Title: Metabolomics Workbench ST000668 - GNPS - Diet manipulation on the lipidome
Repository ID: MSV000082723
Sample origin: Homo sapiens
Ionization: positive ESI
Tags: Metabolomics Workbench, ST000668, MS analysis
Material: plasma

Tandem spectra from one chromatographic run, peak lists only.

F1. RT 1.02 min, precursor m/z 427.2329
- large, above 25% of base peak: 59.0630	343.1238	423.1447	423.1572	427.2297
- medium, 5-25%: 119.0855	133.0668	133.0836	152.0545	163.0757	176.0183	199.0706	327.0743	338.9547	399.2057	423.1787
- small, below 5%: 350.1077

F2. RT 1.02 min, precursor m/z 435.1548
- large, above 25% of base peak: 133.0634	251.1264	423.1573	427.2390	435.1493
- medium, 5-25%: 119.0808	135.0838	343.1308	385.2027	399.2138	399.2571	399.3135	413.1950	423.1908	423.2139	427.2671	430.2567
- small, below 5%: 399.1805

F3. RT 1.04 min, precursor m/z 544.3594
- large, above 25% of base peak: 184.0728	468.3076	542.3203	544.3519
- medium, 5-25%: 88.1123	450.2979	524.3113
- small, below 5%: 455.1692	469.1122	525.1772

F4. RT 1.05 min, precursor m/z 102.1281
- large, above 25% of base peak: 60.0465	102.1278
- medium, 5-25%: 60.0824

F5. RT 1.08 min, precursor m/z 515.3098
- large, above 25% of base peak: 184.0717	272.2582	321.2362	397.2001	494.3198
- medium, 5-25%: 59.0624	124.9969	207.1004	263.1224	279.0905	299.2604	457.2495	515.3056
- small, below 5%: 135.0789	149.0223	205.0829	219.0573	237.0653

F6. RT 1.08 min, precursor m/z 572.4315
- large, above 25% of base peak: 184.0723	518.3192
- medium, 5-25%: 397.2014	494.3195	500.3106	572.4331

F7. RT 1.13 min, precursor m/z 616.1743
- large, above 25% of base peak: 299.2565	616.1725
- medium, 5-25%: 281.2461	557.1592
- small, below 5%: 235.2400	245.2252	253.2531	263.2356	316.2819	498.1461	556.2645	599.4315

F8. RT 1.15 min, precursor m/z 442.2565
- large, above 25% of base peak: 119.0848	263.1258	274.2730	397.1979	442.2533
- medium, 5-25%: 133.0655	135.0792	149.0212	215.1415	219.1373	256.2635	313.1154	318.2973	324.2126	369.1816	423.3251	440.3491
- small, below 5%: 173.1340

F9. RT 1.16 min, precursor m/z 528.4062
- large, above 25% of base peak: 263.1270	274.2730	318.2990	397.1961	431.2163	442.2544	456.2852	488.3607	490.2866	528.4038
- medium, 5-25%: 415.2175	423.3311	440.3603	456.2535	471.3275	488.2947	490.3563	493.3933

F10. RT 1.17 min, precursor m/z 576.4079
- large, above 25% of base peak: 274.2715	397.2033	456.2839	490.2917	511.3830	528.4064	576.4089
- medium, 5-25%: 133.0841	263.1248	277.2156	318.2991	359.2130	371.2195	431.2166	442.2596	471.3281	488.3632	559.3788

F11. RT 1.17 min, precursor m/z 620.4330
- large, above 25% of base peak: 528.4097	576.4054	620.4359
- medium, 5-25%: 133.0846	177.1111	263.1235	274.2723	277.2125	371.2294	397.1971	431.2156	442.2579	456.2869	488.3556	490.2857	511.3902	559.3795	603.4080

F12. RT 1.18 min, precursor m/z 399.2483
- large, above 25% of base peak: 135.0798	199.0700	299.1606	301.1385	399.2462
- medium, 5-25%: 55.0531	57.0728	101.0211	119.0859	120.0881	124.9987	134.0985	136.0844	136.0929	198.9899	207.0982	267.1711	301.1660

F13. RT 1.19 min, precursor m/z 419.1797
- large, above 25% of base peak: 199.0720	299.1630	301.1401	399.2487	419.1807
- medium, 5-25%: 133.0673	135.0809	136.0852	209.1087	265.1318	284.2191	301.2118	399.2065	399.3320
- small, below 5%: 284.2964

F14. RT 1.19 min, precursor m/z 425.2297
- large, above 25% of base peak: 299.1595	301.1374	399.2459	419.1822
- medium, 5-25%: 133.0651	135.0792	136.0829	199.0707	208.1012	301.1599	399.0174	399.2033	399.3191
- small, below 5%: 59.0635	187.1059	201.1144	243.0974	265.1311

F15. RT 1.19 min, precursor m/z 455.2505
- large, above 25% of base peak: 59.0625	399.2504	419.1817	435.1529
- medium, 5-25%: 199.0730	291.1732	299.1609	301.1399	399.2074	435.2008	455.2506
- small, below 5%: 133.0635	291.1491	399.2199

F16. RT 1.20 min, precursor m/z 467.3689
- large, above 25% of base peak: 299.1594	301.1390	399.2486	419.1806	435.1534	455.1690
- medium, 5-25%: 199.0715	264.1294	284.2215	291.1535	372.2863	399.2042	408.3567	431.3505	433.8533	435.1814	455.2845	467.3653

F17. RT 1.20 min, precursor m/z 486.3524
- large, above 25% of base peak: 184.0722	419.1779	435.1524	468.3039
- medium, 5-25%: 88.1141	119.0845	299.1629	301.1381	399.2039	399.2457	450.2961	455.2545	486.3538
- small, below 5%: 124.9966	285.2421	467.3526	468.3593

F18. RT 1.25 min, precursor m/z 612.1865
- large, above 25% of base peak: 483.2441	494.3211	542.3159	586.4449
- medium, 5-25%: 184.0723	279.1139	337.2735	415.2488	476.3107	525.1756	532.2748	532.3823	542.4152	595.1553	612.1797
- small, below 5%: 371.2252	482.3128	586.3522

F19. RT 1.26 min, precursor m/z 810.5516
- large, above 25% of base peak: 397.1969	494.3205	542.3190	586.4462	810.5533
- medium, 5-25%: 415.2511	476.3083	482.3213	483.2470	532.2810	595.1655	612.1819	793.5234
- small, below 5%: 133.0863	279.1150	525.1802	532.3867	542.4167

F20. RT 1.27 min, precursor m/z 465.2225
- large, above 25% of base peak: 133.0634	465.2212
- medium, 5-25%: 405.1600	405.1701
- small, below 5%: 249.1284

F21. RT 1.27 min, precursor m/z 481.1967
- large, above 25% of base peak: 133.0645	405.1611	465.2224	481.1943
- medium, 5-25%: 249.1262	249.1596	405.1837
- small, below 5%: 133.0856	147.1162

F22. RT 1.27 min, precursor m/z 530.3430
- large, above 25% of base peak: 385.2722	465.2229	481.1980	526.2899
- medium, 5-25%: 88.1132	132.1350	133.0650	249.1095	317.2643	405.1527	405.1717	465.2464	481.2362	481.2610	481.3408	508.2836	526.3396	530.3439

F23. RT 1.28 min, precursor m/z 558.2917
- large, above 25% of base peak: 465.2209	481.1945	526.2901	558.2914
- medium, 5-25%: 299.2551	385.2724	405.1642	467.2638	499.2158	530.3461
- small, below 5%: 104.1071	162.9548	317.2658	327.1990	508.2743	513.4089	526.3326	526.3501

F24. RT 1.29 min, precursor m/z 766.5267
- large, above 25% of base peak: 531.2438	566.3196	582.2928	590.3159	766.5245
- medium, 5-25%: 499.2209	507.2465	523.2183	558.2914	590.4246	749.4960
- small, below 5%: 133.0856	291.2288	465.2286	481.1918	526.2923	573.3941

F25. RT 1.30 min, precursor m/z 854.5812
- large, above 25% of base peak: 582.2912	590.3153	766.5247	854.5775
- medium, 5-25%: 507.2444	531.2467	558.2885	566.3185	590.4214	749.5027	837.5584
- small, below 5%: 291.2300	523.2157

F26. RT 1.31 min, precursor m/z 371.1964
- large, above 25% of base peak: 133.0663	159.0165	249.1127	371.1956
- medium, 5-25%: 57.0700	59.0644	159.0249	215.0900
- small, below 5%: 215.0813

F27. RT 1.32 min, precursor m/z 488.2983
- large, above 25% of base peak: 133.0647	249.1099	337.2717	371.1946	424.3394	478.3065
- medium, 5-25%: 119.0853	135.0800	159.0186	231.0993	291.1588	309.1666	415.2104	460.2833	471.2709	488.3000
- small, below 5%: 177.1270	233.1130

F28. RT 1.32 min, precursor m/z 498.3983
- large, above 25% of base peak: 133.0644	249.1106	337.2726	371.1970	424.3401	478.2977	488.2971	498.3957
- medium, 5-25%: 133.0848	135.0811	231.1016	291.1550	309.1671	327.1997	415.2157	425.2283	471.2710	481.3761

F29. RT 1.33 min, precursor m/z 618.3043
- large, above 25% of base peak: 546.3415	618.3038
- medium, 5-25%: 184.0724	185.0763	424.3397	498.3961	558.2795
- small, below 5%: 478.3153	528.3304

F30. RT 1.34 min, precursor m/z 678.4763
- large, above 25% of base peak: 546.3437	618.3032	678.4729
- medium, 5-25%: 502.2610	528.3334	558.2837	618.1782	661.4520
- small, below 5%: 133.0863	184.0729	337.2050	424.3420	473.1920	478.3022	498.3997	499.2111	546.3919

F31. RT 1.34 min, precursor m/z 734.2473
- large, above 25% of base peak: 546.3411	616.1718	618.3054	678.4727
- medium, 5-25%: 558.2856	618.1778	661.4485	674.2238
- small, below 5%: 291.2309	424.3407	478.3056	502.2538	676.2410	734.2483

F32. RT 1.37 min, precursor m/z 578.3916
- large, above 25% of base peak: 520.3377	544.3384
- medium, 5-25%: 184.0729	502.3268	578.3900
- small, below 5%: 526.3265

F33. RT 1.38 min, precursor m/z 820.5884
- large, above 25% of base peak: 520.3367	820.5935
- medium, 5-25%: 184.0722	502.3261	542.3179	544.3353	578.3891	635.3806
- small, below 5%: 133.0857

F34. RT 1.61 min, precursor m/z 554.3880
- large, above 25% of base peak: 184.0730	496.3382
- medium, 5-25%: 478.3258	554.3912
- small, below 5%: 313.2727

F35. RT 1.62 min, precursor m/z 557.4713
- large, above 25% of base peak: 371.2265	372.2296
- medium, 5-25%: 133.0854	177.1110	283.1747	327.2006	496.3355	498.3445	521.4172	522.4196	539.4150	540.4163
- small, below 5%: 89.0607	134.0886	178.1140	499.3454

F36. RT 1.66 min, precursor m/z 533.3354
- large, above 25% of base peak: 184.0726	459.2437	518.3192	522.3535	533.3418
- medium, 5-25%: 504.3412
- small, below 5%: 313.2707

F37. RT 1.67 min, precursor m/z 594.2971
- large, above 25% of base peak: 546.3530	594.3051
- medium, 5-25%: 184.0725	528.3428	534.2899
- small, below 5%: 475.2145	478.2587

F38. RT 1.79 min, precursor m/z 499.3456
- large, above 25% of base peak: 195.1217	363.3089	380.3358	499.3452
- medium, 5-25%: 184.0724	185.0757	186.0761
- small, below 5%: 133.0855	151.0965	177.1110	481.3379

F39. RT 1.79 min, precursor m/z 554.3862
- large, above 25% of base peak: 496.3371	499.3459
- medium, 5-25%: 184.0726	195.1220	363.3096	478.3266	554.3889
- small, below 5%: 380.3344

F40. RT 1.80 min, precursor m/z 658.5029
- large, above 25% of base peak: 496.3372	658.5076
- medium, 5-25%: 133.0853	459.2785
- small, below 5%: 177.1117	184.0720	478.3270	499.3452	554.3896	641.4814

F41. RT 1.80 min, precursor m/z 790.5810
- large, above 25% of base peak: 658.5073	790.5859
- medium, 5-25%: 459.2785	496.3379	591.3559
- small, below 5%: 133.0854	177.1116

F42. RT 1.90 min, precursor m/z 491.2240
- large, above 25% of base peak: 229.0015	435.1676
- medium, 5-25%: 165.0302	183.0406	379.1050	491.2305
- small, below 5%: 147.0200

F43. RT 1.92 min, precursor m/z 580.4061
- large, above 25% of base peak: 371.2262	522.3522	570.4548
- medium, 5-25%: 177.1108	184.0722	485.2608	544.3333
- small, below 5%: 133.0855	553.4280	580.4040

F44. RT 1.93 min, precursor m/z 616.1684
- large, above 25% of base peak: 415.2514	614.4803
- medium, 5-25%: 133.0857	616.1724
- small, below 5%: 177.1114	416.2558	417.2576	570.4547

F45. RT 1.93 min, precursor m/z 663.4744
- large, above 25% of base peak: 614.4777	616.1725	616.4795
- medium, 5-25%: 415.2489	416.2537	417.2556	557.1584	615.4799
- small, below 5%: 570.4484	597.4507	616.3563

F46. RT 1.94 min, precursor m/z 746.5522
- large, above 25% of base peak: 614.4790	616.4838	663.4609	746.5569
- medium, 5-25%: 133.0854	415.2525	547.3290	616.1718
- small, below 5%: 177.1115	416.2562	417.2561	615.4798	676.2320

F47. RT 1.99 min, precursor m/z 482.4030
- large, above 25% of base peak: 283.1744	482.3976
- medium, 5-25%: 89.0603	104.1073	133.0853	177.1114	184.0722	465.3758
- small, below 5%: 124.9996

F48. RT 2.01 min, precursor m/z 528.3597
- large, above 25% of base peak: 184.0724	522.3525
- medium, 5-25%: 504.3426
- small, below 5%: 328.2028	329.2062	528.3603

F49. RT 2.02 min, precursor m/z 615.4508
- large, above 25% of base peak: 416.2543	522.3527	531.3831	572.4589
- medium, 5-25%: 133.0850	177.1108	371.2282	372.2281	373.2303	415.2512	528.4326	531.2734	572.3658	598.4533
- small, below 5%: 134.0881	178.1146	504.3352	555.4304

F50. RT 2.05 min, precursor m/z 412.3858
- large, above 25% of base peak: 59.0628	303.2325	348.2872	412.3830
- medium, 5-25%: 131.0873	135.0812	145.0996	169.0996	175.1471	183.1169	220.1239	235.1458	243.2063	257.1859	285.2197	331.1426	348.1653	348.1970

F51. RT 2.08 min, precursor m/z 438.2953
- large, above 25% of base peak: 133.0853	239.1477	421.3501	433.1505
- medium, 5-25%: 89.0603	177.1121	321.0260	335.1755	353.1848	377.0897	438.2944
- small, below 5%: 223.0511	271.2027	279.1127	303.2297

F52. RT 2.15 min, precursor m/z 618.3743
- large, above 25% of base peak: 88.1131	526.4289	618.3757
- medium, 5-25%: 327.2006	509.1832	511.3562
- small, below 5%: 177.1124	453.1177	509.4014	531.2708

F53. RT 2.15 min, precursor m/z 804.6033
- large, above 25% of base peak: 618.3755	804.5997
- medium, 5-25%: 526.4280	591.3555	618.4772
- small, below 5%: 133.0855	327.1985	511.3557

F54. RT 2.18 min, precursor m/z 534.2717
- large, above 25% of base peak: 433.1516	531.2704	534.2716
- medium, 5-25%: 119.0853	377.0883	397.1969	489.2130	508.3728	531.3820
- small, below 5%: 244.9957	321.0260	411.1768	472.2856	475.2660	478.2090	531.1662

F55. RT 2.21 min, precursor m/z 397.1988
- large, above 25% of base peak: 195.1219	377.3235
- medium, 5-25%: 119.0856	133.0850	177.1113	394.3514
- small, below 5%: 151.0977	377.0833

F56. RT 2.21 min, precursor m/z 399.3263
- large, above 25% of base peak: 195.1217	377.3232	394.3500
- medium, 5-25%: 377.0899	397.1992
- small, below 5%: 151.0940	177.1111	332.2158	333.2501

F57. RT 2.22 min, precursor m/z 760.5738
- large, above 25% of base peak: 716.5491	760.5745
- medium, 5-25%: 133.0847	399.3076	503.3037	547.3314	569.2267	615.4539
- small, below 5%: 177.1107

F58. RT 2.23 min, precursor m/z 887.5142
- large, above 25% of base peak: 399.3065	716.5495	760.5739
- medium, 5-25%: 503.3024	547.3309	569.2250	615.4544	887.5168
- small, below 5%: 177.1103

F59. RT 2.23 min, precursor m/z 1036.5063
- large, above 25% of base peak: 399.3054	531.2709	548.2971	716.5486	760.5737	1036.4985
- medium, 5-25%: 397.1979	503.3034	506.3577	547.3312	569.2268	615.4565
- small, below 5%: 119.0850	887.5188

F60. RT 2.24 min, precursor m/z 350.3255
- large, above 25% of base peak: 151.0952
- medium, 5-25%: 89.0604	133.0846	333.2938	350.3215
